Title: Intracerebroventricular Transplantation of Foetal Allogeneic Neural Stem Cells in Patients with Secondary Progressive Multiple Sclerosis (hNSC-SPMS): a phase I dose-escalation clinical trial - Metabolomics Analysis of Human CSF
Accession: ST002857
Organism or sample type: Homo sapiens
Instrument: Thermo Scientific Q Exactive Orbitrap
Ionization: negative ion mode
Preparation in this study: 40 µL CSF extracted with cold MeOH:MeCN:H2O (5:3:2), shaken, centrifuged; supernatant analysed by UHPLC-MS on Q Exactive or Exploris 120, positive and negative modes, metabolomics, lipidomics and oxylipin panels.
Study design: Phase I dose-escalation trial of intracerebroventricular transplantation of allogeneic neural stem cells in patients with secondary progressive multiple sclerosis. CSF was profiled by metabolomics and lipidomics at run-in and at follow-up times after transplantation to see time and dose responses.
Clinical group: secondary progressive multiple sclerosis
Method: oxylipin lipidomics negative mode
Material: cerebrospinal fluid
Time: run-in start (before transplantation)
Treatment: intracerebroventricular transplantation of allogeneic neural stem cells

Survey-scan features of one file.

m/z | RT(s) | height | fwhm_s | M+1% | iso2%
659.027 | 344 | 2.6e5 | 2 | 57 | 43
669.121 | 345 | 1.1e5 | 2 | 68 | -
746.119 | 345 | 6.1e4 | 2 | - | -
641.014 | 345 | 5.3e4 | 6 | - | -
701.075 | 345 | 3.6e4 | 4 | - | -
643.014 | 345 | 2.0e4 | 3 | - | -
597.081 | 345 | 1.6e5 | 2 | 48 | 34
207.113 | 345 | 2.1e4 | 2 | - | -
699.149 | 345 | 1.3e5 | 3 | 51 | -
589.070 | 345 | 1.3e5 | 2 | - | -
695.166 | 345 | 1.2e5 | 3 | - | -
710.165 | 345 | 9.8e4 | 3 | 57 | 49
681.151 | 345 | 9.6e4 | 3 | 46 | -
274.972 | 345 | 5.0e4 | 2 | - | -
680.155 | 345 | 4.8e4 | 2 | - | -
477.343 | 345 | 4.4e4 | 2 | - | -
393.017 | 345 | 4.0e4 | 2 | - | -
453.038 | 345 | 3.2e4 | 3 | - | -
713.056 | 345 | 2.5e4 | 3 | - | -
563.130 | 345 | 2.2e4 | 1 | - | -
696.147 | 346 | 2.6e5 | 3 | 66 | 49
642.108 | 346 | 2.2e5 | 4 | - | -
423.009 | 346 | 1.7e5 | 2 | 35 | 15
304.964 | 346 | 1.4e5 | 2 | - | -
465.056 | 346 | 1.3e5 | 2 | 29 | 35
538.096 | 346 | 1.3e5 | 3 | - | -
539.093 | 346 | 1.2e5 | 3 | 44 | -
771.116 | 346 | 1.2e5 | 2 | 55 | 55
520.833 | 346 | 6.5e4 | 2 | - | -
715.182 | 346 | 4.6e4 | 2 | - | -
704.143 | 346 | 3.9e4 | 3 | - | -
389.058 | 346 | 3.8e4 | 3 | - | -
232.924 | 346 | 3.4e4 | 1 | - | -
725.176 | 346 | 3.2e4 | 2 | - | -
689.147 | 346 | 2.8e4 | 1 | - | -
642.016 | 346 | 2.7e4 | 6 | - | -
347.011 | 346 | 1.5e5 | 2 | 25 | 15
519.839 | 346 | 1.3e5 | 3 | - | -
644.106 | 346 | 7.1e4 | 4 | - | -
463.096 | 346 | 6.8e4 | 2 | - | -
739.193 | 346 | 4.5e4 | 3 | - | -
521.830 | 346 | 4.1e4 | 3 | - | -
301.006 | 346 | 3.2e4 | 3 | - | -
612.709 | 346 | 2.7e4 | 1 | - | -
131.043 | 346 | 2.6e4 | 3 | - | -
701.166 | 346 | 2.7e5 | 3 | 55 | 32
522.323 | 346 | 1.6e5 | 2 | 40 | -
164.817 | 346 | 1.2e5 | 3 | - | -
571.112 | 346 | 7.0e4 | 2 | - | -
239.445 | 346 | 6.9e4 | 2 | - | -
313.656 | 346 | 6.8e4 | 2 | - | -
573.110 | 346 | 6.1e4 | 2 | - | -
524.329 | 346 | 4.9e4 | 2 | - | -
350.970 | 346 | 4.0e4 | 2 | - | -
415.092 | 346 | 3.7e4 | 2 | - | -
317.019 | 346 | 2.4e4 | 2 | - | -
719.150 | 347 | 3.1e5 | 3 | 73 | 81
165.261 | 347 | 2.7e5 | 2 | - | -
164.820 | 347 | 1.9e5 | 2 | - | -
746.168 | 347 | 8.4e4 | 2 | 63 | 29
210.066 | 347 | 8.2e4 | 4 | - | -
211.046 | 347 | 6.8e4 | 4 | - | -
169.034 | 347 | 5.7e4 | 2 | - | -
773.205 | 347 | 5.2e4 | 2 | - | -
774.205 | 347 | 4.6e4 | 2 | 58 | -
136.047 | 347 | 4.5e4 | 2 | - | -
433.012 | 347 | 2.7e4 | 5 | - | -
143.070 | 347 | 2.7e4 | 7 | - | -
343.053 | 347 | 2.5e4 | 1 | - | -
736.063 | 347 | 2.2e4 | 3 | - | -
224.031 | 347 | 2.4e5 | 2 | - | -
222.679 | 347 | 5.3e4 | 8 | - | -
238.672 | 347 | 5.1e4 | 3 | - | -
312.499 | 347 | 4.5e4 | 3 | - | -
150.988 | 347 | 4.4e4 | 2 | - | -
522.341 | 347 | 3.2e4 | 2 | - | -
391.091 | 347 | 2.5e4 | 2 | - | -
734.096 | 347 | 2.0e5 | 2 | - | -
643.105 | 347 | 1.7e5 | 4 | - | -
490.997 | 347 | 1.6e5 | 4 | 51 | 29
735.097 | 347 | 1.6e5 | 2 | - | -
756.115 | 347 | 1.1e5 | 2 | - | -
639.128 | 347 | 9.7e4 | 2 | - | -
757.113 | 347 | 9.2e4 | 2 | 53 | 57
741.119 | 347 | 5.8e4 | 1 | 66 | -
755.133 | 347 | 4.3e4 | 1 | - | -
323.220 | 347 | 3.0e4 | 2 | - | -
179.019 | 347 | 2.2e4 | 4 | - | -
736.095 | 348 | 1.2e5 | 2 | 42 | -
449.312 | 348 | 2.8e4 | 2 | - | -
645.105 | 348 | 2.8e4 | 3 | - | -
118.961 | 348 | 2.8e4 | 2 | - | -
255.233 | 348 | 1.9e5 | 2 | - | -
447.064 | 348 | 1.2e5 | 5 | 39 | -
403.306 | 348 | 5.7e4 | 2 | - | -
168.043 | 348 | 2.8e4 | 2 | - | -
283.264 | 348 | 4.6e4 | 2 | - | -
565.109 | 348 | 2.9e4 | 3 | - | -
358.014 | 348 | 2.3e4 | 2 | - | -
685.152 | 349 | 1.6e5 | 2 | 59 | 46
667.142 | 349 | 1.5e5 | 3 | 67 | -
723.124 | 349 | 6.4e4 | 2 | 64 | -
721.128 | 349 | 6.2e4 | 1 | - | -
715.126 | 349 | 1.6e5 | 3 | 64 | 20
793.170 | 349 | 1.5e5 | 2 | 71 | 81
731.121 | 349 | 4.2e4 | 2 | - | -
625.149 | 350 | 2.2e5 | 2 | 50 | 38
797.127 | 350 | 1.7e5 | 2 | 62 | 57
579.070 | 350 | 1.6e5 | 4 | 54 | 29
761.151 | 350 | 1.3e5 | 2 | 78 | 47
655.068 | 350 | 9.5e4 | 3 | 56 | 36
283.086 | 350 | 6.3e4 | 7 | - | -
581.105 | 350 | 5.7e4 | 2 | - | -
206.996 | 350 | 3.4e4 | 4 | - | -
729.088 | 350 | 2.4e4 | 3 | - | -
657.159 | 351 | 2.4e5 | 17 | 38 | 15
210.078 | 351 | 2.0e4 | 2 | - | -
734.065 | 351 | 1.1e5 | 3 | - | -
641.014 | 351 | 3.2e4 | 2 | - | -
238.677 | 351 | 2.3e4 | 3 | - | -
653.087 | 352 | 2.8e5 | 5 | - | -
223.376 | 352 | 7.8e4 | 2 | - | -
239.445 | 352 | 5.8e4 | 3 | - | -
713.055 | 352 | 5.1e4 | 3 | - | -
238.671 | 352 | 3.0e4 | 3 | - | -
222.684 | 352 | 3.0e4 | 4 | - | -
132.038 | 352 | 2.7e4 | 2 | - | -
313.657 | 352 | 2.6e4 | 2 | - | -
746.263 | 352 | 2.5e4 | 2 | - | -
747.267 | 352 | 2.0e4 | 2 | - | -
727.109 | 352 | 3.1e4 | 6 | - | -
149.199 | 352 | 2.4e4 | 1 | - | -
779.116 | 352 | 2.5e5 | 2 | 62 | 75
140.045 | 352 | 3.5e4 | 2 | - | -
171.030 | 352 | 2.6e4 | 5 | - | -
249.124 | 352 | 2.4e4 | 2 | - | -
654.087 | 353 | 1.8e5 | 5 | 62 | 30
283.264 | 353 | 1.1e5 | 2 | - | -
753.196 | 353 | 6.8e4 | 1 | 69 | -
773.206 | 353 | 6.6e4 | 4 | 67 | -
417.072 | 353 | 2.7e4 | 2 | - | -
719.150 | 353 | 2.1e5 | 4 | 58 | 71
752.195 | 353 | 7.2e4 | 2 | - | -
767.209 | 353 | 4.6e4 | 2 | - | -
766.209 | 353 | 3.7e4 | 2 | - | -
250.156 | 353 | 2.2e4 | 2 | - | -
563.130 | 354 | 6.7e4 | 2 | 39 | -
750.135 | 354 | 3.9e4 | 5 | - | -
126.018 | 354 | 2.7e4 | 7 | - | -
570.087 | 354 | 2.9e4 | 1 | - | -
579.162 | 354 | 2.6e4 | 2 | - | -
668.143 | 354 | 5.3e4 | 3 | 57 | -
212.057 | 354 | 2.2e4 | 4 | - | -
141.029 | 355 | 2.7e4 | 6 | - | -
112.075 | 355 | 2.1e4 | 4 | - | -
449.313 | 355 | 3.9e4 | 5 | - | -
253.119 | 356 | 2.3e4 | 4 | - | -
263.152 | 356 | 2.2e4 | 5 | - | -
214.062 | 357 | 2.0e4 | 6 | - | -
285.065 | 357 | 2.0e4 | 5 | - | -
767.532 | 357 | 3.8e4 | 2 | - | -
563.469 | 358 | 3.2e4 | 2 | - | -
317.072 | 358 | 2.0e4 | 2 | - | -
491.359 | 358 | 6.5e4 | 5 | 31 | -
108.055 | 358 | 2.2e4 | 6 | - | -
781.548 | 359 | 3.6e4 | 3 | - | -
120.008 | 359 | 2.0e4 | 3 | - | -
473.400 | 359 | 3.4e4 | 2 | - | -
199.098 | 359 | 2.2e4 | 4 | - | -
769.548 | 360 | 4.0e4 | 2 | - | -
156.019 | 361 | 2.3e4 | 14 | - | -
202.108 | 361 | 2.3e4 | 7 | - | -
122.011 | 361 | 2.1e4 | 5 | - | -
112.075 | 362 | 2.2e4 | 4 | - | -
184.087 | 362 | 2.1e4 | 4 | - | -
272.151 | 362 | 2.8e4 | 14 | - | -
151.061 | 362 | 2.7e4 | 13 | - | -
155.090 | 362 | 2.4e4 | 14 | - | -
136.076 | 362 | 2.1e4 | 5 | - | -
618.477 | 362 | 5.9e4 | 5 | - | -
265.156 | 362 | 2.4e4 | 8 | - | -
267.135 | 362 | 2.2e4 | 5 | - | -
225.160 | 362 | 2.1e4 | 7 | - | -
159.040 | 363 | 2.7e4 | 7 | - | -
212.104 | 363 | 2.4e4 | 9 | - | -
170.118 | 363 | 2.1e4 | 6 | - | -
219.077 | 363 | 2.3e4 | 15 | - | -
198.042 | 364 | 2.1e4 | 6 | - | -
200.046 | 364 | 2.6e4 | 14 | - | -
113.023 | 364 | 2.2e4 | 11 | - | -
211.073 | 364 | 2.0e4 | 3 | - | -
216.089 | 365 | 2.7e4 | 12 | - | -
159.019 | 365 | 2.6e4 | 29 | - | -
135.066 | 365 | 2.3e4 | 10 | - | -
166.069 | 365 | 2.2e4 | 5 | - | -
233.129 | 365 | 2.4e4 | 2 | - | -
511.234 | 366 | 2.7e4 | 19 | - | -
180.056 | 366 | 2.2e4 | 5 | - | -
122.011 | 366 | 2.2e4 | 5 | - | -
388.098 | 367 | 2.7e4 | 3 | - | -
160.070 | 367 | 2.5e4 | 4 | - | -
189.085 | 367 | 2.2e4 | 2 | - | -
120.008 | 368 | 2.2e4 | 9 | - | -
160.062 | 368 | 2.1e4 | 8 | - | -
171.102 | 368 | 2.1e4 | 4 | - | -
208.097 | 368 | 2.6e4 | 30 | - | -
233.093 | 368 | 2.3e4 | 3 | - | -
235.145 | 368 | 2.1e4 | 5 | - | -
297.153 | 369 | 2.1e4 | 5 | - | -
108.008 | 369 | 2.3e4 | 12 | - | -
127.039 | 369 | 2.7e4 | 17 | - | -
194.047 | 371 | 2.3e4 | 22 | - | -
113.023 | 371 | 2.1e4 | 4 | - | -
153.029 | 371 | 2.1e4 | 6 | - | -
202.108 | 372 | 2.6e4 | 17 | - | -
117.008 | 372 | 2.1e4 | 6 | - | -
122.011 | 372 | 2.5e4 | 5 | - | -
186.041 | 372 | 2.3e4 | 5 | - | -
141.030 | 372 | 2.3e4 | 7 | - | -
196.051 | 372 | 2.2e4 | 7 | - | -
112.075 | 372 | 2.2e4 | 2 | - | -
215.057 | 372 | 2.2e4 | 7 | - | -
148.059 | 373 | 2.3e4 | 3 | - | -
160.070 | 373 | 2.2e4 | 2 | - | -
168.019 | 373 | 2.0e4 | 10 | - | -
198.042 | 374 | 2.7e4 | 14 | - | -
191.057 | 374 | 2.7e4 | 32 | - | -
132.032 | 374 | 2.3e4 | 4 | - | -
683.173 | 374 | 2.1e4 | 2 | - | -
235.145 | 374 | 2.1e4 | 4 | - | -
233.129 | 374 | 2.3e4 | 6 | - | -
145.059 | 374 | 2.1e4 | 5 | - | -
267.135 | 375 | 2.4e4 | 10 | - | -
189.085 | 375 | 2.0e4 | 4 | - | -
233.093 | 376 | 2.0e4 | 9 | - | -
142.015 | 376 | 2.6e4 | 7 | - | -
174.041 | 376 | 2.3e4 | 7 | - | -
215.082 | 376 | 2.3e4 | 4 | - | -
231.113 | 376 | 2.2e4 | 3 | - | -
222.078 | 376 | 2.0e4 | 4 | - | -
159.040 | 377 | 2.9e4 | 5 | - | -
224.129 | 377 | 2.8e4 | 41 | - | -
112.075 | 377 | 2.0e4 | 5 | - | -
252.135 | 377 | 2.3e4 | 5 | - | -
212.104 | 377 | 2.0e4 | 5 | - | -
193.072 | 378 | 2.5e4 | 4 | - | -
233.129 | 378 | 2.3e4 | 4 | - | -
117.008 | 378 | 2.2e4 | 2 | - | -
187.051 | 378 | 2.7e4 | 25 | - | -
122.011 | 378 | 2.4e4 | 7 | - | -
224.093 | 378 | 2.4e4 | 14 | - | -
141.055 | 378 | 2.3e4 | 11 | - | -
220.072 | 378 | 2.1e4 | 3 | - | -
108.008 | 378 | 2.0e4 | 2 | - | -
226.098 | 379 | 2.6e4 | 3 | - | -
214.108 | 379 | 2.5e4 | 7 | - | -
214.062 | 379 | 2.4e4 | 15 | - | -
209.083 | 379 | 2.1e4 | 6 | - | -
265.156 | 379 | 2.7e4 | 12 | - | -
256.130 | 379 | 2.5e4 | 5 | - | -
263.140 | 379 | 2.2e4 | 3 | - | -
202.073 | 380 | 2.4e4 | 19 | - | -
267.135 | 380 | 2.7e4 | 8 | - | -
215.082 | 381 | 2.2e4 | 5 | - | -
511.234 | 381 | 2.5e4 | 11 | - | -
222.078 | 381 | 2.1e4 | 6 | - | -
213.124 | 382 | 2.2e4 | 5 | - | -
205.061 | 382 | 2.7e4 | 29 | - | -
511.117 | 382 | 2.5e4 | 12 | - | -
153.030 | 382 | 2.0e4 | 4 | - | -
235.145 | 383 | 2.2e4 | 4 | - | -
186.041 | 383 | 2.1e4 | 4 | - | -
172.038 | 384 | 2.6e4 | 5 | - | -
278.151 | 384 | 2.1e4 | 3 | - | -
212.104 | 384 | 2.1e4 | 4 | - | -
224.104 | 385 | 2.6e4 | 28 | - | -
155.090 | 385 | 2.5e4 | 13 | - | -
225.089 | 385 | 2.1e4 | 2 | - | -
193.072 | 385 | 2.0e4 | 2 | - | -
226.119 | 385 | 2.5e4 | 16 | - | -
233.129 | 385 | 2.5e4 | 9 | - | -
205.061 | 385 | 2.5e4 | 21 | - | -
248.104 | 385 | 2.4e4 | 15 | - | -
136.076 | 385 | 2.1e4 | 7 | - | -
226.098 | 386 | 2.5e4 | 6 | - | -
214.108 | 386 | 2.3e4 | 13 | - | -
201.103 | 386 | 2.1e4 | 6 | - | -
435.082 | 386 | 2.0e4 | 3 | - | -
265.156 | 386 | 2.9e4 | 5 | - | -
228.078 | 387 | 2.5e4 | 35 | - | -
220.072 | 387 | 2.5e4 | 5 | - | -
159.019 | 388 | 2.2e4 | 2 | - | -
145.059 | 388 | 2.9e4 | 9 | - | -
172.038 | 388 | 2.1e4 | 2 | - | -
114.074 | 388 | 2.6e4 | 5 | - | -
215.009 | 389 | 2.3e4 | 13 | - | -
262.120 | 389 | 2.1e4 | 4 | - | -
160.062 | 389 | 2.6e4 | 5 | - | -
117.008 | 389 | 2.3e4 | 4 | - | -
163.070 | 390 | 2.5e4 | 43 | - | -
271.120 | 390 | 2.3e4 | 4 | - | -
132.032 | 391 | 2.2e4 | 7 | - | -
463.234 | 391 | 2.0e4 | 4 | - | -
225.088 | 392 | 2.2e4 | 3 | - | -
287.151 | 392 | 2.0e4 | 7 | - | -
209.083 | 392 | 2.6e4 | 6 | - | -
128.012 | 392 | 2.3e4 | 6 | - | -
108.008 | 393 | 2.6e4 | 2 | - | -
186.041 | 393 | 2.4e4 | 5 | - | -
215.082 | 393 | 2.1e4 | 2 | - | -
226.073 | 393 | 2.8e4 | 41 | - | -
254.105 | 393 | 2.6e4 | 32 | - | -
226.119 | 393 | 2.4e4 | 13 | - | -
129.032 | 394 | 6.5e4 | 43 | - | -
155.090 | 394 | 2.5e4 | 19 | - | -
672.101 | 394 | 2.0e4 | 3 | - | -
278.151 | 395 | 2.0e4 | 4 | - | -
233.129 | 395 | 2.5e4 | 7 | - | -
340.204 | 395 | 2.5e4 | 14 | - | -
113.023 | 395 | 2.2e4 | 3 | - | -
213.124 | 395 | 2.6e4 | 3 | - | -
248.104 | 395 | 2.4e4 | 12 | - | -
168.019 | 395 | 2.1e4 | 8 | - | -
242.093 | 396 | 2.2e4 | 6 | - | -
136.076 | 396 | 2.3e4 | 4 | - | -
141.030 | 396 | 2.0e4 | 3 | - | -
265.156 | 397 | 2.7e4 | 22 | - | -
225.088 | 397 | 2.1e4 | 3 | - | -
235.145 | 397 | 2.0e4 | 6 | - | -
156.019 | 397 | 2.6e4 | 15 | - | -
150.074 | 397 | 2.6e4 | 45 | - | -
222.078 | 397 | 2.5e4 | 23 | - | -
196.051 | 397 | 2.2e4 | 16 | - | -
122.011 | 397 | 2.5e4 | 21 | - | -
148.059 | 397 | 2.4e4 | 17 | - | -
160.062 | 397 | 2.2e4 | 15 | - | -
119.043 | 398 | 2.6e4 | 37 | - | -
171.043 | 398 | 2.4e4 | 4 | - | -
161.054 | 398 | 2.4e4 | 4 | - | -
166.069 | 398 | 2.0e4 | 9 | - | -
224.031 | 399 | 6.4e4 | 4 | - | -
202.073 | 399 | 2.4e4 | 21 | - | -
120.008 | 399 | 2.1e4 | 4 | - | -
141.055 | 399 | 2.0e4 | 4 | - | -
258.125 | 399 | 2.2e4 | 4 | - | -
159.040 | 400 | 3.9e4 | 7 | - | -
267.135 | 400 | 2.6e4 | 21 | - | -
256.130 | 400 | 2.4e4 | 2 | - | -
231.114 | 400 | 2.3e4 | 11 | - | -
192.085 | 400 | 2.2e4 | 4 | - | -
224.129 | 401 | 2.7e4 | 3 | - | -
252.135 | 401 | 2.0e4 | 8 | - | -
174.041 | 401 | 2.5e4 | 17 | - | -
172.038 | 401 | 2.4e4 | 13 | - | -
114.074 | 401 | 2.2e4 | 2 | - | -
213.124 | 401 | 2.3e4 | 3 | - | -
249.978 | 403 | 2.8e4 | 6 | - | -
242.093 | 403 | 2.5e4 | 4 | - | -
186.030 | 404 | 2.4e4 | 4 | - | -
108.008 | 404 | 2.2e4 | 14 | - | -
141.030 | 404 | 2.1e4 | 6 | - | -
233.129 | 404 | 2.1e4 | 2 | - | -
511.234 | 405 | 2.6e4 | 17 | - | -
113.023 | 405 | 2.2e4 | 3 | - | -
213.124 | 406 | 2.0e4 | 4 | - | -
156.019 | 408 | 2.3e4 | 7 | - | -
162.019 | 408 | 2.1e4 | 8 | - | -
141.030 | 408 | 2.4e4 | 3 | - | -
202.108 | 408 | 2.4e4 | 19 | - | -
171.043 | 408 | 2.1e4 | 6 | - | -
258.125 | 409 | 2.0e4 | 7 | - | -
224.031 | 409 | 6.2e4 | 8 | - | -
215.082 | 409 | 2.5e4 | 9 | - | -
215.057 | 409 | 2.1e4 | 14 | - | -
145.059 | 410 | 2.5e4 | 6 | - | -
189.041 | 410 | 2.1e4 | 5 | - | -
224.104 | 410 | 2.3e4 | 17 | - | -
254.105 | 411 | 2.5e4 | 5 | - | -
223.073 | 412 | 2.3e4 | 6 | - | -
226.098 | 412 | 2.2e4 | 6 | - | -
119.043 | 413 | 2.2e4 | 6 | - | -
117.008 | 413 | 2.2e4 | 4 | - | -
239.104 | 414 | 2.1e4 | 3 | - | -
263.140 | 414 | 2.1e4 | 5 | - | -
231.114 | 414 | 2.2e4 | 9 | - | -
113.023 | 414 | 2.1e4 | 8 | - | -
159.041 | 414 | 2.1e4 | 3 | - | -
115.919 | 417 | 2.4e4 | 17 | - | -
171.043 | 417 | 2.4e4 | 4 | - | -
249.978 | 417 | 2.5e4 | 3 | - | -
142.015 | 417 | 2.2e4 | 2 | - | -
148.059 | 418 | 2.3e4 | 4 | - | -
270.154 | 419 | 2.2e4 | 4 | - | -
